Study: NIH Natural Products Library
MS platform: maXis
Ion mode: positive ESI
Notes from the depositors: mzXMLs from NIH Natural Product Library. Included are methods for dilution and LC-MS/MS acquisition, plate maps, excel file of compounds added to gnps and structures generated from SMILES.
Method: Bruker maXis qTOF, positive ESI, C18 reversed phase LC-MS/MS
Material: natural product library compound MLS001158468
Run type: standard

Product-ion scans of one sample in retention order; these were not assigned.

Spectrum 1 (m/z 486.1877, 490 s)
strong (>30%): 374.230 262.103 375.241
medium (5-30%): 200.866 128.988 317.173 245.106 352.304 106.861 263.104

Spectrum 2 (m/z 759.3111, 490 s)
strong (>30%): 391.281 757.505
medium (5-30%): 392.278 265.970 158.965 371.153 756.986 279.151 697.467 352.139

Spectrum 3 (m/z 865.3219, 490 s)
strong (>30%): 252.881 134.913 325.105 456.838 825.765 841.909 238.800 285.933 804.389 413.269

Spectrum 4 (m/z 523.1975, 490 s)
strong (>30%): 482.283 481.284 184.890 521.316 389.173
medium (5-30%): 373.142 369.208 483.289 359.139 156.034

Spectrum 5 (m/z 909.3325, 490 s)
strong (>30%): 158.963 226.950 511.297 486.352 352.789 265.954 304.329 333.298 481.287 128.954

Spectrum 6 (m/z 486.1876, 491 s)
strong (>30%): 374.231 375.232
medium (5-30%): 262.106 376.241 194.156 339.298 203.103 303.059 412.101 133.086

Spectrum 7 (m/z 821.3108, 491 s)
strong (>30%): 486.350 226.953 158.965 485.922 487.374 480.248 284.269 518.857 365.142 758.499

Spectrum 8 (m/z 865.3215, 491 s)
strong (>30%): 226.950 350.192 295.081 796.573 269.957 319.936 389.181 172.113 515.892 240.850

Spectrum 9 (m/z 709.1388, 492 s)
strong (>30%): 705.518 311.294 226.952 670.371 707.488 412.250 219.961 447.129 706.431 246.151

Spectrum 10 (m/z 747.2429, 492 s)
strong (>30%): 709.379 710.381
medium (5-30%): 693.346 711.378
weak (<5%): 631.424 653.314 694.352 695.347 331.144 487.178

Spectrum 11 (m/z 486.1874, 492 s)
strong (>30%): 374.229 375.230 262.104
medium (5-30%): 192.051 443.274 372.822 398.462 244.093 129.989 323.760

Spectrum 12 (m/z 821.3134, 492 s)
strong (>30%): 121.117 158.961 796.972 342.035 706.568 135.010 362.937 817.230 339.874 554.184

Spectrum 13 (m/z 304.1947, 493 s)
strong (>30%): 212.237 275.165 162.940 160.147 213.164 196.030 287.152 171.974 215.030 235.121

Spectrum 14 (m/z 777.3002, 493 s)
strong (>30%): 775.516 183.804 269.970 686.061 301.220 748.539 536.260 140.101 315.152 523.583

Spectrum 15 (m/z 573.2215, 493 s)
strong (>30%): 247.107 202.117 359.227 461.293 571.398 513.360 371.174 512.386 153.920 554.320

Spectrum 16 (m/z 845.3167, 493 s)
strong (>30%): 778.582 777.565 673.464 562.351 297.094 561.343 622.373 842.660 279.086 235.096

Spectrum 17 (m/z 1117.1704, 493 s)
strong (>30%): 471.103
medium (5-30%): 473.102 472.110 172.116 116.053 395.160 226.950 286.033 289.030 268.014

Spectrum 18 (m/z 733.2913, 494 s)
strong (>30%): 226.949 567.304 729.501 730.001 430.099 460.963 722.743 481.082 663.469 310.302

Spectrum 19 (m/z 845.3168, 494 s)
strong (>30%): 279.082 233.084 207.102 778.583 561.341 449.221 318.209 731.448 786.578 842.631

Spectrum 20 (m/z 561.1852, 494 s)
strong (>30%): 237.111 559.518 559.386 238.127 449.280 208.126 324.255 529.319 104.136 299.315

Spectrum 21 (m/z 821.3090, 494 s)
strong (>30%): 818.582 327.190 175.959 819.556 226.949 122.926 818.888 441.086 158.965 261.075

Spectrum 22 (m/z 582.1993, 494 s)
strong (>30%): 242.928 226.965 217.096 164.928 185.893 566.457 573.876 236.983 364.272 579.324

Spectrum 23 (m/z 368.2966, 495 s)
strong (>30%): 324.323 328.094 230.130 325.324 248.170 169.818 328.368 282.283 285.146 165.084

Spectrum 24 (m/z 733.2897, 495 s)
strong (>30%): 485.901 572.384 533.389 361.194 548.815 629.426 243.940 329.243 227.965 158.956

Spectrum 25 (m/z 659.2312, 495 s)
strong (>30%): 223.142 599.438 269.152 465.327 577.456 418.276 381.277 417.268 196.133 224.141

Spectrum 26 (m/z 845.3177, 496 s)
strong (>30%): 235.096 673.465 785.597 734.488 207.100 243.946 233.085 189.096 279.089 733.472

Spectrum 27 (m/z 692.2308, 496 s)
strong (>30%): 689.519 690.518
medium (5-30%): 632.451 211.062 228.087 498.346 340.201 653.304 633.449 360.330

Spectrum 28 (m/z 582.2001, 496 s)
strong (>30%): 579.384 546.858 189.112 448.334 478.419 198.184 239.872 255.752 242.850 439.916

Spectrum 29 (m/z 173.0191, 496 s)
strong (>30%): 159.090 145.074 156.081 130.064 171.102 160.118 132.078 158.093 160.090 118.068

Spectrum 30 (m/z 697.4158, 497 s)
strong (>30%): 360.324 361.325
medium (5-30%): 311.292 362.330 655.319 427.153 654.330
weak (<5%): 639.300 253.079 352.804

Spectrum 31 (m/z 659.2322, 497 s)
strong (>30%): 599.435 223.145 305.149 353.203 600.438 549.335 418.257 463.282 657.476 444.316

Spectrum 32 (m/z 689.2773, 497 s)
strong (>30%): 632.450 660.478 686.944 686.437 632.410 678.186 210.069 182.090 284.159 623.394

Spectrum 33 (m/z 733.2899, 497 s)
strong (>30%): 437.219 329.248 391.241 726.778 557.347 205.148 729.491 564.389 227.952 666.636

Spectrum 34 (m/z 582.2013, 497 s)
strong (>30%): 579.397 579.363 282.872 175.957 202.076 567.903 123.078 578.826 444.369 231.152

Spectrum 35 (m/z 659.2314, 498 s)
strong (>30%): 599.436 139.123 223.145 381.276 269.150 577.451 353.206 547.331 487.318 333.146

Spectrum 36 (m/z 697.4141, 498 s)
strong (>30%): 360.320
medium (5-30%): 361.326 694.491 655.311 311.293 654.321 155.904 653.315 301.126 598.252

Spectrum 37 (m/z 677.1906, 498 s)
strong (>30%): 239.092 279.086 193.091 674.448 338.341 617.392 234.075 135.112 221.078 261.071

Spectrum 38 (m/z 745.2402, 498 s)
strong (>30%): 709.380
medium (5-30%): 693.357 686.486 277.155 685.471 491.334 251.089 308.150 226.958 663.511

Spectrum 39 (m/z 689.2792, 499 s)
strong (>30%): 687.430 265.961 387.263 291.897 634.900 247.211 347.315 363.247 571.432 196.138

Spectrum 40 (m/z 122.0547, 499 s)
strong (>30%): 107.071 106.067 108.076 109.082

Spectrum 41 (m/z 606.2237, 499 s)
strong (>30%): 258.157 322.160 323.170 277.159 603.470 336.173 494.308 371.151 149.101 276.164

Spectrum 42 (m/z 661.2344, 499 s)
strong (>30%): 599.435 659.456 549.338 577.455 223.141 269.150 306.203 371.163 465.330 592.378

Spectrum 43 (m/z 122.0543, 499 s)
strong (>30%): 107.074 106.067
medium (5-30%): 103.102 107.847

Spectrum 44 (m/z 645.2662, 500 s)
strong (>30%): 121.011 137.006 642.915 291.119 337.318 122.013 226.947 234.142 171.015 303.902

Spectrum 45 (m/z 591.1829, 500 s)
strong (>30%): 479.257 211.060 589.416 175.038 588.547 419.233 277.150 481.280 293.085 446.229

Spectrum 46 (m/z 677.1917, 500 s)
strong (>30%): 675.468 233.081 240.094 221.075 674.490 239.092 507.290 147.079 619.428 324.251

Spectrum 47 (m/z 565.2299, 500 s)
strong (>30%): 563.375 226.951
medium (5-30%): 158.966 310.310 181.057 296.906 414.201 292.856 212.006 472.140

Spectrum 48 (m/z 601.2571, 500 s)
strong (>30%): 599.401 598.891 421.260 171.062 579.683 597.875 472.309 597.699 184.890 120.994

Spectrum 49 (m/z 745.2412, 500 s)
strong (>30%): 709.378
medium (5-30%): 693.349 635.448 523.332 251.093 387.214 177.094 685.484 269.096 653.323

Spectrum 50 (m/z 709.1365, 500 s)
strong (>30%): 707.171 707.481
medium (5-30%): 706.495 705.466 706.167 627.071 227.091 595.415 323.252 159.941

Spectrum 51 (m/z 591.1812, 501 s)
strong (>30%): 479.259 481.283 213.073 229.079 193.047 285.133 211.063 589.385
medium (5-30%): 535.322 589.419

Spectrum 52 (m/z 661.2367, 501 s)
strong (>30%): 549.339 659.454 225.075 179.070 207.064 437.206 489.317 601.448 223.143 593.385

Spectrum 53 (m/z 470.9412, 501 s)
strong (>30%): 172.118 116.053 469.384
medium (5-30%): 173.120 128.139 249.077 116.106 330.170 352.098 129.987

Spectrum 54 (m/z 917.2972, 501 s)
strong (>30%): 415.175 527.300 471.238 163.113
medium (5-30%): 472.238 581.236 563.228 528.304 149.060 219.176

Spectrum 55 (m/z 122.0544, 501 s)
strong (>30%): 108.081 107.073 106.066 107.102 122.054

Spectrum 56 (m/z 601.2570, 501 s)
strong (>30%): 505.351 598.398 249.960 362.773 557.333 598.456 409.149 595.590 252.876 276.164

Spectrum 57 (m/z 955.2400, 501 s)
strong (>30%): 623.319 565.421 808.576 924.723 107.965 415.194 870.232 348.314 435.199 953.669

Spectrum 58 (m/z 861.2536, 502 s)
strong (>30%): 415.173 163.111 471.238 527.296 149.061 472.236 314.180 528.307 416.180
medium (5-30%): 563.224

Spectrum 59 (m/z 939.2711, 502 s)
strong (>30%): 661.402 219.173
medium (5-30%): 631.388 662.415 639.423 220.176 528.306 640.421 937.575 301.174

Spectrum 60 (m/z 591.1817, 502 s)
strong (>30%): 479.259 535.319 481.264 195.062 211.058 213.074 589.436 369.165
medium (5-30%): 536.318 589.405

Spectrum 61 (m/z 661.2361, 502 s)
strong (>30%): 549.338 225.075 179.069 658.498 226.078
medium (5-30%): 151.077 550.329 438.215 489.306 377.194

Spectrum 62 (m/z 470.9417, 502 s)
strong (>30%): 469.380 172.115 116.054
medium (5-30%): 173.119 174.111 360.139 171.911 325.887 208.080 158.936

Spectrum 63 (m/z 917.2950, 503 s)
strong (>30%): 415.173 527.296 471.237 163.109 472.240 619.291 528.299
medium (5-30%): 416.177 149.059 563.220

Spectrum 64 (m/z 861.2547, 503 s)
strong (>30%): 471.235 415.175 527.297 163.112 859.537 472.234 800.508 183.068 801.530 332.178

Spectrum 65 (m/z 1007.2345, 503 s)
strong (>30%): 939.589 940.598 941.597
medium (5-30%): 323.162 377.126 942.601 418.195 945.648 389.946 367.229

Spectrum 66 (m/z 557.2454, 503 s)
strong (>30%): 534.653 554.373 107.965 323.202 95.086 149.099 420.694 554.869 143.049 169.048

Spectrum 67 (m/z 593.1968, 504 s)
strong (>30%): 213.075 591.379 195.067 533.379 149.059 193.049 177.056 167.067 481.273 421.247

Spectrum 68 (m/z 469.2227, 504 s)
strong (>30%): 172.115 116.054 129.989
medium (5-30%): 467.298 467.322 208.077 185.871 286.036 343.697 422.655

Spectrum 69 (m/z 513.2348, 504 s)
strong (>30%): 172.114 510.346 318.789 289.799 158.978 242.000 265.168 157.099 213.129 326.883

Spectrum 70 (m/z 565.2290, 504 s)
strong (>30%): 563.373 226.952 532.358
medium (5-30%): 130.000 283.310 282.275 467.437 255.226 252.882 562.574

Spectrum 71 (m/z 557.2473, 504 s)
strong (>30%): 554.873 555.465 555.379 487.309 369.283 451.301 392.178 555.548 221.884 555.364

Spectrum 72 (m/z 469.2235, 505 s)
strong (>30%): 172.116 173.116 116.053
medium (5-30%): 153.856 402.997 467.301 127.982 251.994 279.897 144.099

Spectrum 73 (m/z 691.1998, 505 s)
strong (>30%): 251.091 205.085 631.417
medium (5-30%): 233.080 519.292 407.167 252.097 689.518 688.476 579.308

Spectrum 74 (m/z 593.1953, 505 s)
strong (>30%): 591.380 213.075 149.062 533.378 121.066 534.382 479.260 421.264 305.171 193.049

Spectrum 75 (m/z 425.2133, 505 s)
strong (>30%): 389.338 170.995 389.083 133.091 328.188 293.170 146.980 267.947 276.869 376.324

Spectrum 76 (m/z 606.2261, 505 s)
strong (>30%): 322.165 276.159 217.122 304.160 192.140 434.299 144.814 546.416
medium (5-30%): 298.064 312.188

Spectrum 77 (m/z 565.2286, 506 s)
strong (>30%): 563.375
medium (5-30%): 158.964 226.946 311.141 298.328 562.568 126.944 115.004 191.930 217.108

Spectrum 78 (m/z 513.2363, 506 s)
strong (>30%): 510.334 226.968 379.788 228.115 95.085 511.333 513.229 143.066 177.964 397.133

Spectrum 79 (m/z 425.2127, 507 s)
strong (>30%): 262.167 353.979 387.389 358.144 247.236 315.672 144.980 344.045 418.998 420.781

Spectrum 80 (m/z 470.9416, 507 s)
strong (>30%): 172.115 116.053 469.385
medium (5-30%): 173.118 197.985 162.050 117.056 174.129 165.816 284.068

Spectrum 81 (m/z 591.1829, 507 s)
strong (>30%): 589.426 479.259 419.237 480.263 178.088 367.136 371.172 165.055 193.050 419.288

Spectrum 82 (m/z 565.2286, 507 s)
strong (>30%): 563.376 563.458 226.953
medium (5-30%): 176.105 158.962 466.918 130.059 378.037 253.262 188.103

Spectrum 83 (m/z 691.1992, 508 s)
strong (>30%): 251.091 205.086 187.075 269.102 233.081 631.414
medium (5-30%): 215.068 177.092 223.094 632.414

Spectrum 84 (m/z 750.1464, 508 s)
strong (>30%): 709.378 711.377 710.379
medium (5-30%): 712.383 693.353 694.351 695.349 653.317 713.390
weak (<5%): 331.145

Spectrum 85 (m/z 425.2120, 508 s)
strong (>30%): 142.052 184.891 105.101 358.796 324.033 134.997 275.063 305.869 231.246 378.811

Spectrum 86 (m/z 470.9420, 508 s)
strong (>30%): 172.114 116.054 469.383
medium (5-30%): 118.046 279.884 174.117 184.891 268.113 354.088 109.972

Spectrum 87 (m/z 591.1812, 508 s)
strong (>30%): 589.392 211.055 367.146 589.439 420.237 531.366 479.269 480.250 252.883 335.201

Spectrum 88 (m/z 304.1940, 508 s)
strong (>30%): 212.235 160.864 273.153 185.017 262.108
medium (5-30%): 213.236 289.189

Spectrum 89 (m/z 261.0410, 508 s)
strong (>30%): 226.114 247.126 237.096 233.111 204.151 234.115 246.111 252.234 217.099
medium (5-30%): 248.132

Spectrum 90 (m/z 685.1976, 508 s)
strong (>30%): 244.133 251.093 234.153 516.320 628.453 269.100 682.553 246.103 685.190 308.147

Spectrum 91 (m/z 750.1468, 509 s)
strong (>30%): 709.381 710.386 711.379
medium (5-30%): 693.347 712.386 695.343 694.350 653.313
weak (<5%): 631.420 655.316

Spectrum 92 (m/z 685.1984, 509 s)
strong (>30%): 628.453 308.152 216.141 516.323 404.193 235.130 574.333 290.135 626.430 402.188

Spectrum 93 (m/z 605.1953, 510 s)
strong (>30%): 493.281 225.075 151.076 207.069 603.407 321.130 545.383
medium (5-30%): 602.448 208.063 494.284

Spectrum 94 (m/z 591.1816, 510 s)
strong (>30%): 589.399 589.430 419.232 532.377 588.403 531.357 479.253 588.566 179.979 193.053

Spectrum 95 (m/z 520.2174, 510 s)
strong (>30%): 250.142 251.147 191.103 150.100 297.167 188.108 298.338 518.376
medium (5-30%): 173.956 409.286

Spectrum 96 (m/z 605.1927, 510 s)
strong (>30%): 493.278 225.076 179.070 207.063 197.081
medium (5-30%): 151.075 545.380 434.259 226.075 377.208

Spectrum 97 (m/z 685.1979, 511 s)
strong (>30%): 308.147 628.452 290.139 517.329 244.137 519.384 262.148 311.285 288.122 516.330

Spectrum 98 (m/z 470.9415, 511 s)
strong (>30%): 172.115 116.053
medium (5-30%): 469.393 288.035 129.989 294.006 148.085 242.995 286.042 354.302

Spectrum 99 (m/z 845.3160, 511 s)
strong (>30%): 842.580 673.461 279.088 261.075 843.643 843.592 207.102 843.571 187.076 300.174

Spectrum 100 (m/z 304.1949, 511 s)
strong (>30%): 212.239 213.245
medium (5-30%): 263.154 186.211 273.129 302.180 277.144
weak (<5%): 132.970 205.141

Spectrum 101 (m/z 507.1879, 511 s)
strong (>30%): 505.341
medium (5-30%): 437.260 441.276 309.119 428.112 158.961 371.155 259.114 239.059 473.335

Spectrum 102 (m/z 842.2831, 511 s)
strong (>30%): 279.086 561.332 346.166 226.949 449.230 300.160
medium (5-30%): 673.460 158.964 783.564 265.964

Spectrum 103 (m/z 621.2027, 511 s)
strong (>30%): 158.960 265.964 619.401 385.195 619.444 584.880 415.121 453.300 490.161 610.895

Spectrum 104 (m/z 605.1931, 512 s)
strong (>30%): 225.077 545.382 161.060 179.071 207.065 493.277 433.257
medium (5-30%): 133.064 151.074 321.131

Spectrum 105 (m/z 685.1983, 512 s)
strong (>30%): 628.447 683.546 516.328 404.198 290.141 184.885 262.137 214.115 402.178 266.139

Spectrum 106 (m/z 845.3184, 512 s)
strong (>30%): 843.601 279.083 785.585 842.583 233.080 561.328 673.463 842.655 674.475 783.545

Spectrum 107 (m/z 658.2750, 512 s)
strong (>30%): 225.075 546.388
medium (5-30%): 434.249 179.072 601.442 495.258 656.479 547.383 207.064 213.135

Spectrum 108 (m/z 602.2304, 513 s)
strong (>30%): 225.077 545.381 207.065 133.066 179.071
medium (5-30%): 493.278 433.255 161.060 546.380 490.312

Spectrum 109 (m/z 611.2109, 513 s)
strong (>30%): 608.415 609.326 609.407 225.083 284.270 281.047 197.966 253.259 566.553 226.078

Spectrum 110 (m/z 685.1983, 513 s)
strong (>30%): 519.362 516.324 628.447 520.369 308.147 290.137 251.092 244.132 459.281 214.123

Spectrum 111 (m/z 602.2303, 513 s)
strong (>30%): 225.076 545.381 161.059 493.276 433.259 207.065
medium (5-30%): 189.055 600.424 546.383 490.313

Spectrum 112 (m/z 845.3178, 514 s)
strong (>30%): 673.468 279.084 561.340 280.091 842.652 843.642 449.205 297.093 785.585 842.581

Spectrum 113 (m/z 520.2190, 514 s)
strong (>30%): 250.143 191.107 161.059 408.267 518.352 296.143 190.118
medium (5-30%): 208.140 151.145 278.139

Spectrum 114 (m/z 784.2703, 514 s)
strong (>30%): 122.097
medium (5-30%): 124.089 300.166 123.096 346.161 318.173 727.507 175.951 726.506 554.341

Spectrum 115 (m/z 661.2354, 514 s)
strong (>30%): 495.265 225.076 551.326 658.494 383.141 207.067 496.269 607.388 439.206
medium (5-30%): 327.079

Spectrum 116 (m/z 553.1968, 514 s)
strong (>30%): 550.631 551.354
medium (5-30%): 299.347 550.551 551.636 158.962 383.314 550.354 294.897 216.920

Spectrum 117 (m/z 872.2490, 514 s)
strong (>30%): 814.559 326.174 390.189 344.186 372.183 210.127 214.124 214.144 813.558 618.741

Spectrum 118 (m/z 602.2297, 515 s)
strong (>30%): 225.076 207.064 179.070 161.061
medium (5-30%): 545.379 546.383 281.137 433.258 490.306 151.074
